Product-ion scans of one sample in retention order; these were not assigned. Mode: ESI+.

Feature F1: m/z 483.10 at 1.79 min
BEGIN PEAKS
85.0289;0.061
153.0182;1.000
154.0216;0.463
155.0228;0.117
181.0496;0.083
182.0530;0.056
END PEAKS

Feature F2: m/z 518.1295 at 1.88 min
BEGIN PEAKS
145.0493;0.068
146.0600;0.141
148.0391;0.043
172.0392;1.000
173.0424;0.080
209.0443;0.385
END PEAKS

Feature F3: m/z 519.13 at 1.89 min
BEGIN PEAKS
63.9482;0.045
63.9520;0.086
85.0287;0.043
116.0494;0.057
146.0601;0.167
148.0393;0.043
172.0392;1.000
173.0427;0.199
209.0444;0.341
210.0480;0.057
END PEAKS

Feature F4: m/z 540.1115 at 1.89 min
BEGIN PEAKS
170.0211;0.470
216.0026;0.216
219.1018;0.095
230.0439;0.422
231.0266;0.117
272.0529;0.423
316.0781;0.267
332.0735;1.000
351.0671;0.230
540.1115;0.967
END PEAKS

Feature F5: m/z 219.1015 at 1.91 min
BEGIN PEAKS
131.0854;0.284
141.0697;0.182
157.0645;0.188
159.0064;0.218
159.0803;0.272
174.0674;0.478
189.0907;1.000
192.9618;0.183
201.0907;0.400
219.1015;0.399
END PEAKS

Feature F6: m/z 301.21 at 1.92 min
BEGIN PEAKS
62.0191;0.392
114.0914;1.000
161.9430;0.065
223.9439;0.075
228.1595;0.077
END PEAKS

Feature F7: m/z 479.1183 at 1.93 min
BEGIN PEAKS
151.0388;1.000
152.0421;0.063
191.0337;0.136
195.0288;0.117
197.0444;0.082
205.0491;0.074
223.0596;0.062
233.0442;0.203
245.0436;0.060
263.0551;0.075
END PEAKS

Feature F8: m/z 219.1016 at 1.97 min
BEGIN PEAKS
131.0854;0.284
141.0697;0.154
157.0645;0.192
159.0064;0.127
159.0802;0.292
169.0645;0.141
174.0673;0.467
189.0907;1.000
201.0908;0.406
219.1012;0.436
END PEAKS

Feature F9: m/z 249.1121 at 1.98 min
BEGIN PEAKS
129.0700;0.210
131.0855;0.343
157.0647;0.165
159.0803;0.737
161.0959;0.231
187.0752;0.556
189.0908;0.301
204.0779;0.345
231.1012;0.231
249.1118;1.000
END PEAKS

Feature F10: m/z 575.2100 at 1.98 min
BEGIN PEAKS
64.9188;0.046
64.9225;0.021
111.8437;0.009
219.1021;0.017
397.1243;0.198
398.1291;0.021
421.0552;0.010
443.1654;0.096
560.1868;0.067
575.2092;1.000
END PEAKS

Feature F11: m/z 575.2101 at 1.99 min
BEGIN PEAKS
65.0597;0.121
151.0389;0.024
219.1002;0.028
249.1118;0.057
397.1249;0.254
398.1275;0.106
443.1656;0.096
444.1681;0.032
560.1857;0.065
575.2097;1.000
END PEAKS

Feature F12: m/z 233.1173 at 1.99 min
BEGIN PEAKS
141.0698;0.192
143.0851;0.159
145.0647;0.552
145.1011;0.259
158.0725;0.352
169.0644;0.187
173.0959;0.818
192.0778;0.299
201.0908;0.923
233.1168;1.000
END PEAKS

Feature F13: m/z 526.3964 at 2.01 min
BEGIN PEAKS
96.0811;0.047
114.0915;1.000
209.1647;0.074
226.1910;0.052
227.1751;0.220
228.1591;0.167
244.2016;0.088
340.2583;0.073
341.2414;0.072
357.2857;0.056
END PEAKS

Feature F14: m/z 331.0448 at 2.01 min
BEGIN PEAKS
137.0596;0.060
151.0754;0.054
271.0233;0.154
299.0182;1.000
300.0222;0.118
316.0209;0.500
317.0246;0.054
331.0444;0.554
END PEAKS

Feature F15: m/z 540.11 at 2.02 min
BEGIN PEAKS
170.0210;0.458
189.0906;0.158
219.1014;1.000
220.1051;0.092
230.0420;0.162
315.0479;0.061
351.0687;0.177
393.0787;0.279
525.0861;0.128
540.1107;0.497
END PEAKS

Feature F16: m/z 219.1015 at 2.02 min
BEGIN PEAKS
129.0699;0.140
131.0855;0.271
141.0698;0.156
157.0647;0.182
159.0804;0.276
174.0674;0.457
186.0675;0.130
189.0909;1.000
201.0909;0.418
219.1014;0.438
END PEAKS

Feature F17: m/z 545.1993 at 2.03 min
BEGIN PEAKS
64.0107;0.134
64.0145;0.051
105.0340;0.016
140.8877;0.013
151.0383;0.014
219.1003;0.014
413.1562;0.020
530.1695;0.044
545.1991;1.000
END PEAKS

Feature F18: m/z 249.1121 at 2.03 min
BEGIN PEAKS
129.0700;0.231
131.0855;0.354
159.0803;0.775
161.0958;0.269
171.0799;0.173
187.0751;0.508
189.0907;0.301
204.0780;0.339
231.1013;0.242
249.1118;1.000
END PEAKS

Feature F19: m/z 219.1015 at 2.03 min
BEGIN PEAKS
131.0855;0.318
141.0698;0.189
157.0647;0.199
159.0804;0.292
174.0674;0.529
175.0734;0.180
189.0908;1.000
190.0942;0.266
201.0908;0.390
219.1014;0.394
END PEAKS

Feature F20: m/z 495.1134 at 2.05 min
BEGIN PEAKS
167.0337;1.000
191.0339;0.145
193.0498;0.063
195.0286;0.121
197.0442;0.106
205.0491;0.094
223.0596;0.071
233.0443;0.231
245.0440;0.063
263.0543;0.072
END PEAKS

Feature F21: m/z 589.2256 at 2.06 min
BEGIN PEAKS
64.9264;0.067
114.0916;0.015
249.1125;0.010
397.1248;0.120
398.1312;0.014
429.1524;0.013
443.1667;0.115
559.1800;0.012
574.2044;0.050
589.2252;1.000
END PEAKS

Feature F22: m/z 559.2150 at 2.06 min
BEGIN PEAKS
63.9049;0.353
63.9086;0.230
167.0707;0.027
413.1569;0.047
559.2146;1.000
END PEAKS

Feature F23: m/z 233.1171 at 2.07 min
BEGIN PEAKS
141.0698;0.187
145.0648;0.405
145.1012;0.198
158.0726;0.283
169.0646;0.216
173.0960;0.634
192.0780;0.321
201.0910;0.832
205.0859;0.138
233.1171;1.000
END PEAKS

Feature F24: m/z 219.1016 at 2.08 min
BEGIN PEAKS
129.0700;0.150
131.0856;0.274
141.0699;0.168
157.0648;0.188
159.0804;0.304
174.0675;0.463
175.0748;0.138
189.0909;1.000
201.0909;0.384
219.1015;0.462
END PEAKS

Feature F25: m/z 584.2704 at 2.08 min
BEGIN PEAKS
71.0497;0.095
85.0289;0.115
187.0753;0.069
219.1019;0.055
233.1166;0.046
249.1120;1.000
250.1154;0.211
END PEAKS

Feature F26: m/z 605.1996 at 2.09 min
BEGIN PEAKS
64.0028;1.000
68.0380;0.046
189.9342;0.051
199.8768;0.068
219.1008;0.115
282.8610;0.054
END PEAKS

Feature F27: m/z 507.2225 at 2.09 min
BEGIN PEAKS
71.0498;0.172
85.0288;0.196
137.0595;0.312
187.0753;0.111
189.0909;0.337
219.1013;1.000
220.1054;0.105
271.0944;0.104
279.1012;0.113
291.1012;0.126
END PEAKS

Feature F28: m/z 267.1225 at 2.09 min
BEGIN PEAKS
98.9758;0.164
131.0856;0.224
137.0596;0.097
157.0647;0.178
159.0804;0.510
161.0960;0.100
187.0755;0.554
189.0910;0.329
204.0781;0.178
249.1120;1.000
END PEAKS

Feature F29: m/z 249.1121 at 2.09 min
BEGIN PEAKS
129.0700;0.254
131.0856;0.339
157.0647;0.186
159.0805;0.779
161.0960;0.249
187.0753;0.582
189.0911;0.307
204.0782;0.351
231.1021;0.243
249.1121;1.000
END PEAKS

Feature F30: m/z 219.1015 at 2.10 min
BEGIN PEAKS
131.0856;0.289
141.0699;0.180
157.0648;0.208
159.0805;0.303
174.0675;0.517
175.0736;0.177
189.0910;1.000
190.0943;0.262
201.0910;0.404
219.1015;0.394
END PEAKS

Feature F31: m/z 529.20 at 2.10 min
BEGIN PEAKS
114.0917;0.040
219.1004;0.025
351.6547;0.024
383.1474;0.028
529.2039;1.000
END PEAKS

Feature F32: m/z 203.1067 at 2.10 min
BEGIN PEAKS
128.0622;0.113
143.0855;0.452
147.1169;0.056
162.0675;0.133
171.0804;0.699
172.0840;0.075
174.0675;0.200
175.0754;0.421
188.0832;0.224
203.1066;1.000
END PEAKS

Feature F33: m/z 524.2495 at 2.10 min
BEGIN PEAKS
71.0498;0.124
85.0289;0.111
189.0908;0.159
201.0904;0.044
203.1066;0.090
219.1014;1.000
220.1048;0.101
END PEAKS

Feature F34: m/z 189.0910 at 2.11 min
BEGIN PEAKS
128.0620;0.017
129.0700;0.207
131.0858;0.041
157.0649;0.192
158.0725;0.056
161.0961;0.036
174.0676;0.418
175.0707;0.036
189.0910;1.000
END PEAKS

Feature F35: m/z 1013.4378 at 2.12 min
BEGIN PEAKS
71.0498;0.045
85.0289;0.132
129.0547;0.047
189.0909;0.110
203.1064;0.115
219.1016;1.000
220.1049;0.083
END PEAKS

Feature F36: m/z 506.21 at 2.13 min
BEGIN PEAKS
71.0498;0.099
85.0290;0.098
137.0596;0.136
189.0911;0.248
219.1015;1.000
263.1062;0.105
279.1013;0.199
291.1012;0.135
309.1123;0.085
341.1396;0.081
END PEAKS

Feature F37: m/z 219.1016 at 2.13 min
BEGIN PEAKS
131.0856;0.268
141.0699;0.159
157.0648;0.204
159.0805;0.291
169.0645;0.142
174.0674;0.475
186.0676;0.138
189.0909;1.000
201.0910;0.402
219.1015;0.452
END PEAKS

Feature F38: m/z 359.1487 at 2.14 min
BEGIN PEAKS
137.0598;0.501
219.0808;0.366
231.0804;0.514
247.0753;0.819
248.0815;0.225
261.0907;0.333
263.1064;0.889
279.1014;0.979
291.1014;1.000
292.1062;0.205
END PEAKS

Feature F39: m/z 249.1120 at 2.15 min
BEGIN PEAKS
129.0700;0.247
131.0856;0.390
159.0804;0.797
161.0960;0.255
171.0802;0.178
187.0753;0.562
189.0909;0.312
204.0779;0.351
231.1015;0.212
249.1118;1.000
END PEAKS

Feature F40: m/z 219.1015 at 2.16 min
BEGIN PEAKS
131.0856;0.279
141.0698;0.176
157.0647;0.195
159.0804;0.287
174.0674;0.524
175.0737;0.181
189.0909;1.000
190.0943;0.264
201.0909;0.399
219.1014;0.377
END PEAKS

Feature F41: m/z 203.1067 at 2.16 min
BEGIN PEAKS
84.9601;0.094
95.0859;0.092
128.0622;0.107
143.0855;0.378
162.0675;0.141
171.0803;0.586
174.0674;0.160
175.0753;0.404
188.0831;0.177
203.1066;1.000
END PEAKS

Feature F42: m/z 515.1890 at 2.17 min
BEGIN PEAKS
114.0916;0.395
155.0406;0.043
201.2583;0.045
427.1442;0.052
515.1894;1.000
END PEAKS

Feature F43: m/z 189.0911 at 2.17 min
BEGIN PEAKS
119.0856;0.047
129.0699;0.205
131.0856;0.044
133.1013;0.041
144.9471;0.051
157.0647;0.197
158.0725;0.052
161.0961;0.044
174.0674;0.421
189.0908;1.000
END PEAKS

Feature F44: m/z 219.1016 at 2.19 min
BEGIN PEAKS
129.0699;0.141
131.0854;0.287
141.0699;0.166
157.0646;0.179
159.0803;0.283
169.0643;0.158
174.0674;0.488
189.0908;1.000
201.0908;0.392
219.1013;0.389
END PEAKS

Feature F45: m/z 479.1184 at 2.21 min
BEGIN PEAKS
151.0387;1.000
152.0419;0.070
191.0334;0.135
195.0285;0.103
197.0443;0.080
205.0491;0.083
219.0645;0.060
233.0440;0.195
263.0550;0.064
317.0652;0.059
END PEAKS

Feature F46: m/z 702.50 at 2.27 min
BEGIN PEAKS
64.4436;0.020
702.4963;1.000
END PEAKS

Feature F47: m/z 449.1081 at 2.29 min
BEGIN PEAKS
121.0286;1.000
191.0338;0.184
195.0288;0.154
197.0445;0.095
205.0493;0.094
219.0649;0.068
223.0598;0.066
233.0443;0.233
245.0445;0.076
263.0548;0.089
END PEAKS

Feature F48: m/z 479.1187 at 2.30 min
BEGIN PEAKS
151.0390;1.000
152.0423;0.060
191.0339;0.125
195.0288;0.113
197.0444;0.075
205.0494;0.080
223.0596;0.061
233.0443;0.202
245.0441;0.052
263.0549;0.073
END PEAKS

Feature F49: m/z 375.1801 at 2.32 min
BEGIN PEAKS
107.0493;0.054
114.0916;0.052
131.0492;0.171
135.0804;0.056
137.0597;1.000
151.0753;0.084
163.0752;0.317
167.0702;0.474
175.0751;0.066
193.0859;0.053
END PEAKS

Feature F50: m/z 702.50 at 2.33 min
BEGIN PEAKS
63.9654;0.043
63.9692;0.029
702.4961;1.000
END PEAKS

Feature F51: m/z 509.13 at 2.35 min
BEGIN PEAKS
114.0914;0.334
181.0492;1.000
182.0526;0.060
191.0335;0.134
195.0285;0.092
197.0439;0.076
205.0491;0.082
223.0594;0.056
233.0440;0.214
263.0546;0.062
END PEAKS

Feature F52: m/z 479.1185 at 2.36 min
BEGIN PEAKS
151.0388;1.000
152.0421;0.063
191.0336;0.147
193.0492;0.054
195.0286;0.105
197.0441;0.066
205.0494;0.077
223.0600;0.061
233.0440;0.216
263.0542;0.067
END PEAKS

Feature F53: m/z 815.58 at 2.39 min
BEGIN PEAKS
63.9956;0.054
63.9994;0.035
815.5794;1.000
END PEAKS

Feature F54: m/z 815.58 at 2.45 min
BEGIN PEAKS
59.0564;0.006
268.3028;0.006
815.5793;1.000
END PEAKS

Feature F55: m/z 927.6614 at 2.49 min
BEGIN PEAKS
64.6125;0.015
927.6614;1.000
END PEAKS

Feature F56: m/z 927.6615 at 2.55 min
BEGIN PEAKS
64.4873;0.031
927.6607;1.000
END PEAKS

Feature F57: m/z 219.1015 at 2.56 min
BEGIN PEAKS
131.0855;0.318
141.0697;0.172
157.0645;0.174
159.0066;0.155
159.0803;0.306
174.0673;0.494
175.0747;0.142
189.0908;1.000
201.0909;0.402
219.1011;0.411
END PEAKS

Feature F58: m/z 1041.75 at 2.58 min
BEGIN PEAKS
1040.7448;0.815
1041.7474;1.000
END PEAKS

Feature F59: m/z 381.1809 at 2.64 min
BEGIN PEAKS
114.0915;0.159
195.0915;0.053
196.0996;0.114
249.1017;0.065
277.0967;1.000
278.0999;0.110
309.1235;0.042
349.1544;0.323
350.1579;0.055
381.1817;0.178
END PEAKS

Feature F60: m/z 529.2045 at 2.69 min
BEGIN PEAKS
114.0915;0.134
159.0414;0.439
185.0418;0.172
351.1191;0.059
366.1436;0.108
367.1510;0.302
368.1548;0.052
370.1259;0.076
385.1502;0.061
529.2038;1.000
END PEAKS

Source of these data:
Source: Euphorbiaceae
Instrument: Q-Exactive Plus
Preparation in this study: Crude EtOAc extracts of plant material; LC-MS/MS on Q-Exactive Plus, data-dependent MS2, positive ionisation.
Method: Q-Exactive Plus, ddMS2, positive mode
Extract: ethyl acetate
Setting: New Caledonia
Material: plant crude extract
Study: New Caledonian Euphorbiaceae part2
Repository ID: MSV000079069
